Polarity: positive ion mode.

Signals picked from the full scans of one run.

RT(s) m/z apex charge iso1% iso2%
188 450.211 4.1e1 - - -
188 402.218 1.1e1 - - -
188 185.982 1.4e1 - - -
189 700.159 5.2e1 - - -
189 113.966 5.2e1 - - -
189 130.967 2.5e1 - - -
189 701.173 2.3e1 - - -
189 102.097 1.5e1 - - -
189 416.252 1.3e1 - - -
191 146.063 5.9e1 - - -
191 223.113 5.2e1 - - -
191 263.151 3.7e1 - - -
191 190.085 3.3e1 - - -
191 321.159 2.3e1 - - -
191 159.093 2.1e1 - - -
191 102.092 1.9e1 - - -
192 186.961 2.1e1 - - -
192 830.136 1.5e1 - - -
193 831.140 2.1e1 - - -
193 483.056 5.8e1 - - -
193 140.053 2.1e1 - - -
193 102.088 1.7e1 - - -
193 113.060 1.6e1 - - -
194 166.087 2.5e1 - - -
194 625.124 1.6e1 - - -
194 158.967 5.3e1 - - -
195 186.955 1.4e1 - - -
196 130.973 2.5e1 - - -
196 265.153 2.1e1 - - -
196 201.016 1.1e1 - - -
196 641.144 1.9e1 - - -
197 158.002 1.4e1 - - -
198 302.220 1.7e1 - - -
198 111.983 1.2e1 - - -
199 513.062 3.6e1 - - -
199 195.068 2.9e1 - - -
199 383.108 2.8e1 - - -
199 625.143 2.1e1 - - -
201 222.120 3.0e1 - - -
201 259.115 2.5e1 - - -
201 145.092 1.7e1 - - -
202 916.242 3.3e1 - - -
202 743.212 3.1e1 - - -
202 155.006 2.2e1 - - -
203 347.139 1.5e1 - - -
203 568.126 1.9e1 - - -
203 435.193 1.3e1 - - -
204 130.972 3.2e1 - - -
204 259.119 2.9e1 - - -
206 158.965 5.0e1 - - -
208 182.980 1.4e1 - - -
208 110.020 1.1e1 - - -
208 693.088 6.4e1 1 30 -
208 113.967 5.6e1 - - -
209 344.192 1.4e1 - - -
210 111.020 2.4e1 - - -
210 613.160 2.3e1 - - -
210 158.966 5.3e1 1 16 -
211 259.111 3.5e1 - - -
211 102.093 2.4e1 - - -
212 458.129 3.1e1 - - -
213 702.214 5.2e1 - - -
213 117.095 5.1e1 - - -
213 158.005 1.1e1 - - -
214 245.191 3.0e1 - - -
216 547.593 1.1e1 - - -
216 634.066 4.8e1 1 64 -
216 597.149 4.4e1 - - -
217 680.073 4.8e1 - - -
217 611.129 2.3e1 - - -
217 130.165 2.0e1 - - -
217 607.140 1.7e1 - - -
217 185.981 1.2e1 - - -
217 627.115 1.2e1 - - -
218 158.965 5.2e1 - - -
218 501.127 2.4e1 - - -
218 382.250 2.2e1 - - -
219 295.167 6.3e1 - - -
219 178.064 1.4e1 - - -
219 625.149 1.5e1 - - -
219 729.196 1.4e1 - - -
219 585.171 1.2e1 - - -
220 565.174 2.3e1 - - -
220 155.004 2.1e1 - - -
220 293.124 4.9e1 - - -
220 468.118 3.3e1 - - -
221 128.957 2.2e1 - - -
221 452.184 1.7e1 - - -
221 147.049 3.2e1 - - -
222 114.970 1.5e1 - - -
223 743.217 6.2e1 - - -
223 130.974 2.2e1 - - -
225 128.953 3.2e1 - - -
225 159.105 1.3e1 - - -
225 186.955 1.6e1 - - -
225 158.002 1.4e1 - - -
226 433.118 2.5e1 - - -
226 111.023 1.9e1 - - -
227 675.108 2.3e1 - - -
227 339.559 1.1e1 - - -
